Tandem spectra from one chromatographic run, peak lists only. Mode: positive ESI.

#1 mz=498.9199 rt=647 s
strong (>30%): 158.964 226.950
medium (5-30%): 168.862 175.014 294.941 320.862 362.928 371.227 430.907 455.337 495.563 495.843 496.567 497.257

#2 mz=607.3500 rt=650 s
strong (>30%): 561.283 562.286 605.428
medium (5-30%): 158.963 284.287 448.223 449.245 450.354 461.232 477.220 477.263 533.253 549.254 604.408

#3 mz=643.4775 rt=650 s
strong (>30%): 640.442 640.946 641.445
medium (5-30%): 216.068 226.949 313.289 332.190 416.281 526.406 608.255 617.493 639.889 641.324 641.948

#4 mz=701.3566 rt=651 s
strong (>30%): 158.963 226.951 362.925 430.914 556.241 566.885 656.290 657.297 698.991
medium (5-30%): 227.953 541.219 599.249 655.289 698.479

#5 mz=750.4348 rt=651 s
strong (>30%): 709.376 710.381 711.379 712.378
medium (5-30%): 150.100 158.969 373.195 430.912 469.354 485.343 581.327 695.335 746.844 747.851

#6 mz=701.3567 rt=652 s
strong (>30%): 226.948 430.911 541.218 542.226 556.237 557.244 656.292 657.303 658.305 698.971
medium (5-30%): 158.963 498.899 555.234 699.487

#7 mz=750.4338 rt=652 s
strong (>30%): 709.376 710.386 711.385
medium (5-30%): 90.975 158.964 226.949 261.127 336.926 343.218 709.296 712.379 746.833 747.575 747.849

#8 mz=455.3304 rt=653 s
strong (>30%): 158.965 184.884 269.239 321.873 344.672 360.324 411.224 415.304 451.428 451.504 453.206 453.244 453.362 453.528

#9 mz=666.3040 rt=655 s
strong (>30%): 664.283
medium (5-30%): 226.950 362.927 430.911 498.911 592.324 593.237 594.324 595.325 630.304 653.260 663.475 664.428 664.482

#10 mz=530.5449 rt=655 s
strong (>30%): 226.949
medium (5-30%): 199.225 293.204 315.134 328.905 361.186 413.293 414.763 455.302 460.980 492.322 517.362 527.410 528.549

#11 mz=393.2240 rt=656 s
strong (>30%): 121.064 158.960 166.085 177.118 235.209 243.943 253.883 271.094 277.793 280.157 319.267 323.073 374.338 391.386

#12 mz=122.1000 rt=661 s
strong (>30%): 83.055 103.953 106.065 107.071 108.079
medium (5-30%): 53.951 87.118 94.070 104.051 105.075

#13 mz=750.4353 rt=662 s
strong (>30%): 709.382 710.383 711.382
medium (5-30%): 712.382 713.391
weak (<5%): 158.963 226.949

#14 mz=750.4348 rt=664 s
strong (>30%): 709.380 710.383 711.382
medium (5-30%): 712.382 713.384
weak (<5%): 226.948 693.343 694.357 746.852

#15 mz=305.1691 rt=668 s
strong (>30%): 48.915 166.979 219.042 221.106 238.916 303.094 303.121 303.145

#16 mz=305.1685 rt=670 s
strong (>30%): 247.130 303.098 303.155

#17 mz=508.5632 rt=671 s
strong (>30%): 213.161 255.205 256.262 270.321 306.144 313.279 347.134 371.168 439.152 439.298 441.303 469.324 504.581 506.308

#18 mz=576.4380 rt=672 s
strong (>30%): 307.108 363.169 419.235 475.298 476.304 520.357 521.358
medium (5-30%): 251.048 308.105 369.839 420.245 523.351 573.405 573.534

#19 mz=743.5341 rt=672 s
strong (>30%): 203.042 225.068 226.948 265.962 337.147 372.162 392.316 469.921 472.920 516.340 520.364 571.441 657.468 741.563

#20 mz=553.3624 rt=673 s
strong (>30%): 497.278 498.280
medium (5-30%): 508.544 551.355
weak (<5%): 352.898 441.214 499.281 500.286 509.551 550.628

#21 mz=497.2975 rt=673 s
strong (>30%): 226.950 362.927 494.568
medium (5-30%): 158.966 226.989 355.223 365.930 372.216 455.311 494.767 495.240 495.340 495.395 495.566

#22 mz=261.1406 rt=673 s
strong (>30%): 88.019 185.118 188.987 246.024 259.126 259.281

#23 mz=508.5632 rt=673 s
strong (>30%): 102.089 256.262 257.267 284.294 349.734 371.155 392.352 394.282 406.319 439.151 441.307 442.302 464.504 469.314

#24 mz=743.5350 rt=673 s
strong (>30%): 158.962 170.049 217.123 226.951 233.011 266.002 272.101 353.118 469.921 520.350 631.382 672.433 676.420 741.526

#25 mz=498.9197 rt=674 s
strong (>30%): 227.005
medium (5-30%): 159.000 228.007 363.014 495.681 496.457 497.383
weak (<5%): 295.011 373.323 388.941 431.017 456.437 457.463 496.684

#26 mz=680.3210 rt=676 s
strong (>30%): 678.460
medium (5-30%): 159.000 227.007 380.002 507.490 593.364 606.485 608.494 642.471 644.467 667.416 677.523 677.618 678.638

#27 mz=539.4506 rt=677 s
strong (>30%): 109.128 143.115 144.911 150.155 184.937 249.195 337.001 363.868 468.250 494.651 495.659 507.925 536.730 537.591

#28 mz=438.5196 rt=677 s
strong (>30%): 371.159 374.175 380.694 402.252
medium (5-30%): 115.010 176.100 235.011 249.123 301.175 320.873 322.011 367.701 372.991 411.118

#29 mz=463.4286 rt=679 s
strong (>30%): 158.961 226.948
medium (5-30%): 166.080 185.221 288.144 353.267 393.214 394.922 406.306 412.698 430.911 460.784 461.283 461.316

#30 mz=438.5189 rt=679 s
strong (>30%): 135.001 135.117 139.085 143.042 242.924 285.219 301.167 369.038 371.155 372.161 399.121 408.114 409.196 429.223

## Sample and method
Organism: Cyanobacteria
MS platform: maXis
Preparation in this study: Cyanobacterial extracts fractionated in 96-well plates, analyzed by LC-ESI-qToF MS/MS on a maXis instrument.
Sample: method: LC-ESI-qToF MS/MS, maXis
Project: Cyanobacteria
Accession: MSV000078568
